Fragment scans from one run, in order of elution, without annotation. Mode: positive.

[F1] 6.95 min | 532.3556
# m/z,Int.
85.1040,2
120.0499,2
137.1280,3
149.0728,3
158.9613,2
219.1812,2
223.1191,2
263.3060,2
297.2147,2
299.2292,2
311.1551,3
314.1420,2
329.2621,5
391.2275,2
403.1945,2
406.2081,3
419.1831,2
432.4416,2
478.1971,3
494.1349,2
529.3252,3
529.4864,2
530.2821,4
530.4706,2
532.3577,100

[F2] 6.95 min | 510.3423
# m/z,Int.
95.0829,5
122.0979,4
133.0827,3
140.1602,3
264.2274,4
269.2453,4
271.1688,3
335.2509,3
338.1985,3
467.3335,2
469.2624,4
472.2774,3
507.3494,6
508.3430,3
510.3477,100

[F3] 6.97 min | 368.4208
# m/z,Int.
140.1526,3
174.0928,3
179.1757,3
240.1422,2
268.2630,6
324.3226,13
351.3716,3
366.3442,3
368.4230,100

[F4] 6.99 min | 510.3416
# m/z,Int.
89.0592,3
181.0664,2
196.1200,2
199.0949,3
203.1084,2
243.1347,5
256.0542,3
271.1628,4
282.1678,2
286.1867,3
313.2726,2
332.8858,4
421.2346,3
442.3199,3
451.3611,2
455.6507,4
466.3258,3
467.3346,2
471.3206,2
507.3219,6
507.7640,2
507.9115,2
508.2935,3
510.3427,100

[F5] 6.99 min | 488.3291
# m/z,Int.
173.1186,5
176.1426,3
177.1126,3
212.0902,4
243.1148,4
246.2657,9
261.1590,3
265.1712,3
267.0429,4
282.2214,4
288.1960,5
297.1927,3
302.2248,4
305.1129,4
337.1560,3
339.9122,3
345.1739,4
413.3178,4
440.3246,4
449.3060,2
486.5056,7
488.3316,100

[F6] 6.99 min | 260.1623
# m/z,Int.
146.0543,12
147.0693,14
148.0719,5
175.0621,34
176.0686,6
186.0580,5
188.0654,13
198.1068,6
200.0675,5
258.1430,10
260.1628,100

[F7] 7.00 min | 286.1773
# m/z,Int.
132.0479,5
146.0650,14
158.0545,5
174.0508,5
175.0584,47
176.0627,8
186.0497,70
187.0610,8
188.0724,15
189.0745,9
192.0616,7
198.0978,6
200.0765,8
201.0695,6
216.1007,5
284.3231,7
286.1774,100

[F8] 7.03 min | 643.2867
# m/z,Int.
173.0854,26
184.1765,46
190.1587,33
213.1317,42
217.1050,46
255.2496,51
260.1653,57
261.1699,26
270.1777,43
283.2617,100
284.2604,32
286.1766,35
288.1750,29
297.0945,29
373.1970,26
375.1606,81
380.2989,29
434.3801,56
488.3215,33
555.4108,29
575.2800,35
621.4729,29
624.5436,32
641.4637,29

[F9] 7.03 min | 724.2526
# m/z,Int.
231.1216,2
280.1164,2
333.0320,7
349.0684,5
359.0440,7
361.0453,4
377.0663,2
391.7582,2
399.0743,7
413.2707,3
415.1102,6
416.1125,2
433.1212,5
493.1417,2
549.2250,3
587.2363,2
613.1445,3
627.1742,4
629.1664,3
667.2015,14
668.2004,4
669.1989,10
683.2323,100
684.2395,29
685.2310,49
686.2349,11
721.3594,9

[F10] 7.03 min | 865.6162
# m/z,Int.
123.1216,4
177.1088,5
217.1144,3
244.1800,3
288.2051,3
298.2163,3
301.2180,2
330.2401,3
335.1233,4
393.2999,21
394.3049,5
413.2704,4
414.2654,5
443.3269,3
450.3606,3
465.2263,3
469.3187,3
472.4395,3
475.3728,3
476.4018,4
495.2946,27
496.3165,3
497.4290,3
500.3192,3
554.3597,4
556.9592,6
581.1967,3
583.4733,3
643.2942,4
646.3802,4
647.5151,4
811.2300,4
818.5997,3
847.5760,3
863.9214,3
865.6262,100

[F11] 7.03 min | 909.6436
# m/z,Int.
89.0595,7
164.0733,5
172.0387,6
177.1162,5
197.1126,6
226.9481,8
260.1627,15
261.1731,6
264.2592,6
286.1809,100
287.1833,26
288.1947,67
289.0739,5
289.2046,15
294.9340,4
301.1737,6
319.2132,4
337.1802,5
362.9254,7
363.1920,6
391.4050,9
413.2768,6
430.9254,7
433.3578,5
437.3345,5
438.4416,5
464.3468,6
495.3026,7
516.4157,5
517.4527,6
533.2233,4
600.8458,7
627.3984,4
736.4058,8
907.4246,4
909.6485,70

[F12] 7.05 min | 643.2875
# m/z,Int.
188.0720,3
255.2389,4
260.1628,7
261.1694,3
280.1372,4
283.2601,4
288.1961,4
309.1190,3
310.1217,2
311.2902,7
312.3032,5
371.1427,3
375.1568,6
376.1823,2
393.3053,4
413.2661,3
523.2891,3
543.5013,3
584.5967,4
600.3135,3
612.3996,2
640.6567,2
643.2907,100

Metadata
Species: Pseudomonas aeruginosa
Mass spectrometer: microTOF LC
Sample: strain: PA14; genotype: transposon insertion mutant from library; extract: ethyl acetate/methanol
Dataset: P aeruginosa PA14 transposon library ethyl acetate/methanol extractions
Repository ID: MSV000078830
